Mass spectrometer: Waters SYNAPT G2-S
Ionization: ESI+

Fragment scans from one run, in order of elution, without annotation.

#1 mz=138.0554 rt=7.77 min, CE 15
msms <- data.frame(m_z = c(108.0688, 110.0337, 110.0606, 113.0389, 114.0404, 126.0217, 138.0518, 138.0575),
  rel = c(7, 6, 7, 7, 4, 5, 52, 100))

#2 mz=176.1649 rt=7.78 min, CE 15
msms <- data.frame(m_z = c(134.0781, 137.0854, 176.1660),
  rel = c(80, 84, 100))

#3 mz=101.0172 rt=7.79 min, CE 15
msms <- data.frame(m_z = c(101.0174, 101.2669),
  rel = c(100, 44))

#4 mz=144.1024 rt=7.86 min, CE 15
msms <- data.frame(m_z = c(102.0538, 128.8655, 144.1024),
  rel = c(4, 9, 100))

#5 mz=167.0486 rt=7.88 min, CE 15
msms <- data.frame(m_z = c(108.0130, 108.0420, 109.0791, 123.0949, 123.9951, 124.0898, 126.1254, 152.1211, 153.0661, 167.0466),
  rel = c(40, 40, 49, 100, 49, 49, 32, 64, 43, 38))

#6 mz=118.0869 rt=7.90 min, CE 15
msms <- data.frame(m_z = c(100.0331, 103.0551, 105.0704, 105.9145, 108.9422, 118.0866),
  rel = c(3, 5, 3, 2, 2, 100))

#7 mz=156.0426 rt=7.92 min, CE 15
msms <- data.frame(m_z = c(102.0546, 113.0693, 124.8834, 129.0467, 151.8735, 154.0739),
  rel = c(47, 50, 42, 42, 83, 100))

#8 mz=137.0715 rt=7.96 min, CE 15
msms <- data.frame(m_z = c(104.0340, 104.8779, 104.9443, 106.0292, 108.0442, 109.0468, 110.0349, 110.0568, 110.0619, 116.9385, 120.0391, 122.0838, 126.0729, 127.8657, 130.8291, 137.0712),
  rel = c(2, 2, 2, 3, 5, 2, 3, 2, 2, 3, 4, 5, 2, 4, 1, 100))

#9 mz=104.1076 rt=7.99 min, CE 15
msms <- data.frame(m_z = c(104.1074),
  rel = c(100))

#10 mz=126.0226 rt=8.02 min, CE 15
msms <- data.frame(m_z = c(108.0098, 108.0152, 112.1115, 126.0242),
  rel = c(90, 100, 64, 47))

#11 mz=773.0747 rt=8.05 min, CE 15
msms <- data.frame(m_z = c(148.0043, 273.0179, 398.0323, 399.0340, 400.0291, 523.0470),
  rel = c(100, 55, 51, 4, 6, 19))

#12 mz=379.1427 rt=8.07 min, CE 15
msms <- data.frame(m_z = c(108.0448, 109.0506, 109.0545, 110.0614, 125.0165, 126.0261, 127.0331, 128.0382, 134.0603, 152.0698, 153.0751, 194.0302, 200.0827, 217.0416, 258.0667, 276.0800, 277.0808, 292.0742, 335.1535, 335.1611),
  rel = c(16, 4, 6, 6, 4, 6, 84, 6, 5, 17, 7, 6, 4, 7, 13, 100, 19, 5, 26, 12))

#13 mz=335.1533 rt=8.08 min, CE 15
msms <- data.frame(m_z = c(108.0460, 109.0524, 112.0013, 126.0237, 127.0327, 133.0505, 150.1294, 167.9614, 172.0924, 185.0995, 194.0280, 199.1498, 209.0318, 232.0191, 234.0712, 248.1292, 258.0672, 276.0801, 278.0786, 294.3240, 330.1974, 335.1572),
  rel = c(19, 10, 12, 10, 66, 16, 10, 12, 19, 15, 8, 8, 13, 9, 13, 8, 16, 100, 12, 9, 9, 18))

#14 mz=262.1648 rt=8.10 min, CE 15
msms <- data.frame(m_z = c(110.8842, 114.0404, 129.0782, 136.0746, 136.0786, 143.0169, 144.1029, 145.1118, 149.9884, 163.9665, 187.0446, 202.0802, 204.1226, 209.0927, 215.7588, 219.8609, 220.9392, 223.9048, 230.1387, 249.9821, 253.1601, 262.1621),
  rel = c(13, 9, 9, 9, 8, 21, 100, 10, 14, 16, 8, 9, 17, 9, 9, 9, 8, 9, 8, 11, 9, 41))

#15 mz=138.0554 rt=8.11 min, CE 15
msms <- data.frame(m_z = c(110.0586, 120.0388, 120.0446, 136.0434, 138.0529, 138.0568),
  rel = c(3, 8, 21, 4, 83, 100))

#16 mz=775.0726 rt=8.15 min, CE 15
msms <- data.frame(m_z = c(148.0043, 149.0081, 150.0003, 273.0183, 274.0208, 275.0151, 398.0316, 399.0340, 400.0283, 523.0478, 524.0461, 525.0424),
  rel = c(100, 6, 15, 47, 10, 17, 38, 11, 25, 6, 5, 12))

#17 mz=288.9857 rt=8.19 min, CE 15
msms <- data.frame(m_z = c(118.0664, 123.0894, 160.0545, 163.9693, 165.9670, 176.9906, 207.9707, 254.9438, 271.0802),
  rel = c(5, 10, 7, 100, 17, 4, 5, 5, 5))

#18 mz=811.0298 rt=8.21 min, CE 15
msms <- data.frame(m_z = c(185.9599, 186.9631, 310.9741, 311.9794, 312.9721, 435.9848, 436.9912, 437.9844, 560.9979),
  rel = c(100, 6, 63, 5, 6, 50, 5, 9, 7))

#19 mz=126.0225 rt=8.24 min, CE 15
msms <- data.frame(m_z = c(104.0625, 108.0117, 112.9258, 116.0162, 126.0208),
  rel = c(25, 100, 43, 28, 29))

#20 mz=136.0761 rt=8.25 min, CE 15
msms <- data.frame(m_z = c(104.0512, 107.0495, 108.0540, 108.0801, 110.0396, 117.0583, 118.0625, 119.0347, 119.0477, 119.0738, 120.0432, 120.0515, 120.9693, 134.0589, 136.0759),
  rel = c(9, 100, 18, 7, 4, 14, 5, 5, 12, 5, 30, 19, 5, 15, 17))

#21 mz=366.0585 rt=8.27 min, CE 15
msms <- data.frame(m_z = c(106.0630, 117.0734, 118.0640, 122.0716, 127.0349, 129.0529, 138.0726, 153.1139, 176.0774, 187.9458, 193.0853, 201.9316, 201.9383, 212.2331, 225.1630, 230.0834, 230.8424, 237.1441, 255.9645, 265.1926, 324.3278, 330.2026),
  rel = c(45, 50, 43, 100, 64, 59, 69, 45, 55, 84, 50, 82, 53, 43, 43, 52, 67, 57, 57, 79, 91, 52))

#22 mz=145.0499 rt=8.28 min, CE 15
msms <- data.frame(m_z = c(102.0564, 119.0500, 129.0514),
  rel = c(13, 100, 13))

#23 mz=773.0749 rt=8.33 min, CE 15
msms <- data.frame(m_z = c(148.0045, 273.0186, 398.0332, 399.0344, 400.0302, 523.0452),
  rel = c(100, 60, 50, 5, 6, 18))

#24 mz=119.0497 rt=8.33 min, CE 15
msms <- data.frame(m_z = c(102.0920, 103.0949),
  rel = c(100, 4))

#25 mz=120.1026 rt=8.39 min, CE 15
msms <- data.frame(m_z = c(102.0903, 102.0943, 103.0952, 108.9819, 120.1026),
  rel = c(100, 45, 48, 11, 81))

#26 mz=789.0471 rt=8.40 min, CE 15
msms <- data.frame(m_z = c(163.9781, 165.9742, 288.9844, 288.9947, 289.9864, 414.0002, 414.9956, 415.9969, 539.0156, 539.0262),
  rel = c(61, 10, 38, 17, 5, 100, 4, 11, 8, 5))

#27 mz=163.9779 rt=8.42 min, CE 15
msms <- data.frame(m_z = c(101.0064, 103.0507, 107.0248, 108.9933, 119.0498, 123.0431, 123.0478, 123.0551, 124.0885, 151.0633),
  rel = c(19, 21, 30, 28, 100, 25, 34, 19, 20, 22))

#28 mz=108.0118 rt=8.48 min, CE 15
msms <- data.frame(m_z = c(105.3171),
  rel = c(100))

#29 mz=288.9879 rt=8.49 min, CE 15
msms <- data.frame(m_z = c(105.0311, 109.0538, 112.0418, 112.0872, 113.1161, 130.0675, 133.0789, 135.0945, 138.0930, 148.0757, 163.9698, 164.9783, 173.0845, 187.0594, 189.1298, 199.0698, 201.9687, 206.0354, 219.1305, 222.9375, 229.0958, 264.2360),
  rel = c(8, 11, 13, 6, 9, 14, 16, 7, 6, 7, 100, 7, 7, 12, 8, 10, 14, 9, 8, 9, 7, 7))

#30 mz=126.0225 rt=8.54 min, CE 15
msms <- data.frame(m_z = c(109.0411, 126.0228),
  rel = c(100, 61))

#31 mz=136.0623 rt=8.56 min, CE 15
msms <- data.frame(m_z = c(117.0557, 119.0357, 120.0434, 136.0632),
  rel = c(12, 100, 16, 58))

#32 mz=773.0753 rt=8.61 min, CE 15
msms <- data.frame(m_z = c(148.0044, 273.0186, 274.0203, 275.0135, 398.0326, 399.0350, 400.0291, 523.0465),
  rel = c(100, 57, 5, 4, 50, 4, 6, 18))

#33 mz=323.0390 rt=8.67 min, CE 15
msms <- data.frame(m_z = c(110.0716, 111.0605, 112.0776, 128.0709, 132.9741, 136.0780, 137.0682, 156.0721, 159.0725, 161.0750, 168.0649, 174.0952, 181.0506, 188.1041, 192.0678, 204.0618, 211.1106, 218.0792, 222.9436, 255.7516, 285.3284, 323.0397),
  rel = c(34, 30, 44, 63, 31, 29, 28, 59, 29, 29, 41, 31, 34, 29, 34, 29, 37, 34, 33, 59, 30, 100))

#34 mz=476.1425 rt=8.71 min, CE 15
msms <- data.frame(m_z = c(110.0736, 113.1091, 118.0888, 120.0814, 133.1025, 169.1129, 178.0851, 180.0669, 185.0918, 186.1052, 192.0454, 192.0564, 204.8217, 251.1788, 258.1357, 263.1707, 295.1527, 405.2137, 416.0811, 448.7415, 459.8417, 476.1396),
  rel = c(50, 47, 60, 82, 54, 80, 43, 58, 44, 61, 54, 41, 40, 43, 49, 44, 48, 77, 48, 47, 79, 100))

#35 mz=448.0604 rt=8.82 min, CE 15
msms <- data.frame(m_z = c(104.0532, 109.9175, 113.9516, 120.0839, 136.0738, 141.8889, 173.0931, 236.7951, 252.1007, 277.2378, 278.7571, 304.1382, 304.6974, 317.0629, 331.3552, 338.2419, 418.2832, 421.9100, 422.2300, 444.4662, 446.0991, 448.0622),
  rel = c(2, 2, 2, 2, 3, 2, 2, 4, 3, 2, 2, 2, 2, 2, 2, 2, 2, 2, 2, 2, 2, 100))

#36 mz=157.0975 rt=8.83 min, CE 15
msms <- data.frame(m_z = c(110.0954, 112.0905, 116.0714, 116.0747, 129.0718, 132.0825, 139.0912, 140.0497, 144.0423, 157.0996),
  rel = c(15, 33, 19, 6, 17, 15, 15, 23, 100, 49))

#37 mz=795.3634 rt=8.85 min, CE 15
msms <- data.frame(m_z = c(506.2742, 552.2783, 635.3135, 636.3193, 663.2968, 663.3099, 664.3120, 680.3353, 681.3205, 682.3247, 683.3309, 706.3510, 707.3547, 708.3463, 778.3364, 779.3393, 780.3398, 795.3633),
  rel = c(2, 1, 7, 2, 1, 3, 2, 1, 11, 3, 1, 7, 3, 1, 20, 10, 3, 100))

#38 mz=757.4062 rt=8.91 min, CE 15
msms <- data.frame(m_z = c(147.0653, 184.0733, 185.0917, 207.0326, 221.0849, 256.1635, 267.0006, 281.0506, 282.0502, 283.0495, 284.1598, 326.9629, 341.0166, 342.0180, 343.0187, 355.0728, 383.2290, 415.0371, 429.0914, 430.0892, 496.3133, 503.1041),
  rel = c(21, 13, 11, 11, 30, 7, 10, 100, 22, 9, 25, 11, 41, 9, 11, 13, 24, 10, 13, 7, 9, 13))

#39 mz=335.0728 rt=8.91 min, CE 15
msms <- data.frame(m_z = c(107.0628, 113.0170, 121.1025, 122.0726, 123.0551, 123.0815, 127.0900, 130.0500, 132.0815, 132.0862, 140.0494, 141.0520, 146.0717, 153.0094, 160.0351, 190.1268, 203.1263, 214.0948, 223.1214, 233.0459, 262.0649, 311.3807),
  rel = c(61, 62, 68, 61, 79, 75, 85, 51, 94, 57, 58, 100, 62, 76, 51, 51, 52, 55, 52, 70, 54, 65))

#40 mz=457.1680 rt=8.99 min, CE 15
msms <- data.frame(m_z = c(113.1081, 127.0331, 184.0909, 185.0970, 186.1064, 230.0961, 310.1156, 326.1104),
  rel = c(9, 32, 100, 23, 43, 22, 12, 9))

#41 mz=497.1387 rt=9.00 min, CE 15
msms <- data.frame(m_z = c(127.0333, 164.9890, 180.9838, 186.1066, 194.0154, 208.9780, 209.0388, 224.0621, 268.0518, 269.0538, 270.0486),
  rel = c(7, 25, 15, 23, 5, 5, 6, 8, 100, 11, 11))

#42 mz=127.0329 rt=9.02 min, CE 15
msms <- data.frame(m_z = c(100.0207, 100.0247, 103.9635, 111.8779, 111.9842, 112.9450, 119.9953, 124.9119, 127.0319, 127.0353),
  rel = c(21, 4, 16, 12, 18, 7, 9, 16, 100, 97))

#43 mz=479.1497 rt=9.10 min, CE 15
msms <- data.frame(m_z = c(127.0334, 149.0150, 162.9937, 164.0021, 165.0093, 178.0415, 186.1060, 191.0489, 193.0648, 207.0803, 208.0871, 252.0780, 253.0787, 273.0255, 289.0185, 290.0183, 290.0237, 291.0148, 305.0139, 348.0920, 376.0884, 392.0836),
  rel = c(17, 70, 9, 7, 32, 54, 68, 61, 17, 7, 21, 95, 9, 6, 100, 9, 12, 12, 37, 8, 29, 16))

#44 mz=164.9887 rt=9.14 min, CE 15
msms <- data.frame(m_z = c(109.0758, 112.0409, 113.0368, 120.0575, 120.0828, 121.0895, 137.0657, 154.0466),
  rel = c(33, 40, 35, 49, 47, 44, 36, 100))

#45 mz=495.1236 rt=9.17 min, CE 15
msms <- data.frame(m_z = c(127.0329, 164.9885, 166.9865, 180.9816, 180.9872, 184.0748, 184.0916, 186.1076, 207.0232, 208.9795, 222.0468, 223.0541, 224.0623, 268.0516, 269.0554, 304.9925, 305.9942, 320.9882, 376.9796, 392.0616, 408.0564, 436.0505),
  rel = c(7, 41, 5, 12, 8, 10, 5, 18, 28, 6, 7, 6, 9, 100, 11, 34, 5, 29, 10, 20, 20, 10))

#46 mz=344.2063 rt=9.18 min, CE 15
msms <- data.frame(m_z = c(106.0900, 118.0877, 121.0613, 127.0329, 132.0833, 136.0614, 137.0973, 144.1018, 155.1052, 156.0651, 158.0569, 172.0346, 203.1041, 215.0643, 239.1286, 240.2327, 241.2295, 241.2373, 254.2420, 289.1267, 326.9639, 344.2055),
  rel = c(45, 25, 20, 23, 22, 57, 41, 43, 23, 28, 38, 24, 40, 21, 76, 100, 31, 22, 28, 21, 22, 92))

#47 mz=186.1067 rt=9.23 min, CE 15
msms <- data.frame(m_z = c(100.0234, 126.0920, 127.0329, 128.0359, 168.1037, 186.1044),
  rel = c(13, 15, 100, 5, 7, 5))

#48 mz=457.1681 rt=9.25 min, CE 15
msms <- data.frame(m_z = c(113.1080, 184.0909, 185.0972, 186.0870, 186.1057, 310.1154, 326.1092),
  rel = c(11, 100, 27, 5, 9, 14, 11))

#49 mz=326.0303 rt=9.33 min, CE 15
msms <- data.frame(m_z = c(108.0458, 111.1117, 121.0656, 127.0352, 136.0790, 160.0758, 174.0663, 184.0826, 184.0882, 184.0942, 186.2246, 187.2255, 202.0135, 208.0531, 209.0594, 231.0425, 241.9864, 241.9943, 243.9858, 272.0020, 290.0087, 292.0091),
  rel = c(16, 16, 15, 30, 16, 17, 17, 19, 61, 27, 17, 14, 19, 33, 18, 15, 100, 30, 52, 19, 49, 18))

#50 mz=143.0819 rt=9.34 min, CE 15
msms <- data.frame(m_z = c(128.0505, 128.0691, 130.0618, 143.0825),
  rel = c(29, 17, 33, 100))

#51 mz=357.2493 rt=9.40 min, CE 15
msms <- data.frame(m_z = c(113.0708, 122.0957, 124.0771, 126.0895, 130.0890, 142.0857, 152.0703, 156.1040, 163.1212, 168.0893, 179.1150, 229.1484, 229.1556, 230.1622, 235.1126, 242.1548, 268.2974, 269.3051, 298.1725, 298.1795, 357.2444, 357.2520),
  rel = c(22, 7, 15, 7, 8, 28, 10, 10, 9, 8, 13, 22, 95, 9, 7, 7, 50, 10, 11, 9, 59, 100))

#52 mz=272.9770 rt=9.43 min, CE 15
msms <- data.frame(m_z = c(106.0279, 106.9144, 114.0575, 122.0600, 132.0520, 140.8911, 143.9941, 144.1013, 144.1043, 148.9424, 157.0499, 161.0639, 162.1080, 167.0328, 168.0109, 176.9362, 184.1118, 197.1706, 216.1184, 216.1258, 217.0831, 217.1277),
  rel = c(35, 37, 67, 32, 45, 47, 44, 38, 86, 39, 40, 36, 38, 34, 38, 100, 41, 41, 53, 35, 87, 32))

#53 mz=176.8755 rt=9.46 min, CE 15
msms <- data.frame(m_z = c(109.0058, 119.0610, 133.0673, 133.0925, 150.0536, 152.0593, 153.0661, 163.0976, 176.8773),
  rel = c(38, 68, 57, 43, 41, 59, 73, 51, 100))

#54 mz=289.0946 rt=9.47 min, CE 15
msms <- data.frame(m_z = c(108.0111, 109.0321, 111.0664, 112.0377, 112.0418, 120.0115, 126.0211, 127.0259, 138.0217, 139.0246, 139.0293, 139.0346, 143.0597, 150.0231, 164.0361, 168.0330, 169.0348, 170.0286, 188.0348, 204.0320, 235.0435, 252.0534),
  rel = c(31, 11, 7, 17, 17, 18, 60, 8, 70, 9, 7, 8, 8, 12, 15, 100, 10, 15, 9, 48, 9, 17))

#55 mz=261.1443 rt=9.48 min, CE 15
msms <- data.frame(m_z = c(108.0666, 110.0614, 112.0426, 113.0193, 116.0517, 117.0465, 123.0538, 123.0773, 124.0657, 124.0779, 126.0747, 130.0878, 132.0498, 134.0564, 139.9830, 152.0704, 169.0895, 176.1073, 178.0379, 198.1125, 205.0796, 261.1436),
  rel = c(42, 54, 34, 24, 30, 22, 43, 28, 36, 31, 36, 33, 100, 49, 28, 64, 49, 24, 61, 45, 33, 36))

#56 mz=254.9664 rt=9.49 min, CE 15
msms <- data.frame(m_z = c(110.0705, 112.0398, 139.1216, 141.0681, 159.0928, 166.0328, 193.0965, 241.1288),
  rel = c(62, 85, 100, 50, 38, 75, 52, 60))

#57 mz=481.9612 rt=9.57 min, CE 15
msms <- data.frame(m_z = c(121.0679, 121.1399, 139.0862, 176.8750, 178.8722, 242.2081, 258.2997, 260.9404, 286.9203, 292.1462, 302.3114, 305.1627, 319.0237, 352.8295, 354.8973, 387.9696, 397.4239, 405.9358, 407.8136, 415.8501, 454.0592, 481.9608),
  rel = c(4, 7, 6, 35, 10, 7, 11, 5, 6, 8, 7, 4, 6, 5, 5, 22, 4, 5, 7, 7, 5, 100))

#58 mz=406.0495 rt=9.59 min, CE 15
msms <- data.frame(m_z = c(160.8783, 161.0689, 176.8750, 179.1080, 187.8190, 189.9050, 190.8900, 192.9437, 212.8498, 243.9468, 249.0054, 268.2648, 290.8028, 305.0688, 312.2825, 314.9872, 336.2509, 345.1502, 347.8550, 391.8775, 402.3943, 406.0453),
  rel = c(20, 25, 100, 27, 98, 37, 18, 36, 40, 19, 44, 21, 43, 29, 50, 21, 21, 28, 21, 36, 38, 21))

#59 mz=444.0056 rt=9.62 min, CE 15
msms <- data.frame(m_z = c(176.8743, 176.8797, 177.1185, 178.8740, 190.8903, 207.0282, 216.9811, 234.9010, 246.9882, 250.8043, 250.8118, 251.0276, 303.0642, 314.9662, 327.2904, 327.8715, 332.9925, 333.0002, 346.0531, 444.0083),
  rel = c(100, 33, 4, 38, 14, 4, 5, 4, 6, 5, 6, 5, 6, 9, 5, 4, 7, 4, 6, 24))

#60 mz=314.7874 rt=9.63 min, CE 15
msms <- data.frame(m_z = c(176.8762, 178.8752),
  rel = c(100, 19))

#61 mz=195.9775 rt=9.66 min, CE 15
msms <- data.frame(m_z = c(102.0216, 108.0031, 115.8508, 119.9695, 124.0624, 126.9941, 129.8300, 134.0802, 135.9790, 143.1890, 145.9436, 149.9289, 152.8143, 152.9798, 156.9445, 163.1852, 169.8079, 170.2069, 172.9775, 177.1959, 191.1951, 192.0574),
  rel = c(43, 36, 28, 33, 25, 34, 35, 23, 100, 46, 32, 28, 41, 23, 24, 33, 24, 29, 23, 30, 50, 31))

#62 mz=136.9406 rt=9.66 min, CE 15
msms <- data.frame(m_z = c(124.9515, 128.0183),
  rel = c(100, 100))

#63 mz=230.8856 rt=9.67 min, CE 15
msms <- data.frame(m_z = c(102.9341, 132.8879, 134.8843, 134.8877, 138.0674, 139.1081, 140.8904, 141.8911, 142.8853, 152.8968, 156.0554, 184.8825, 186.8788, 186.8995, 189.9098, 201.0482, 205.1372, 227.7721),
  rel = c(43, 43, 23, 18, 10, 9, 100, 16, 16, 9, 9, 13, 17, 21, 12, 9, 9, 13))
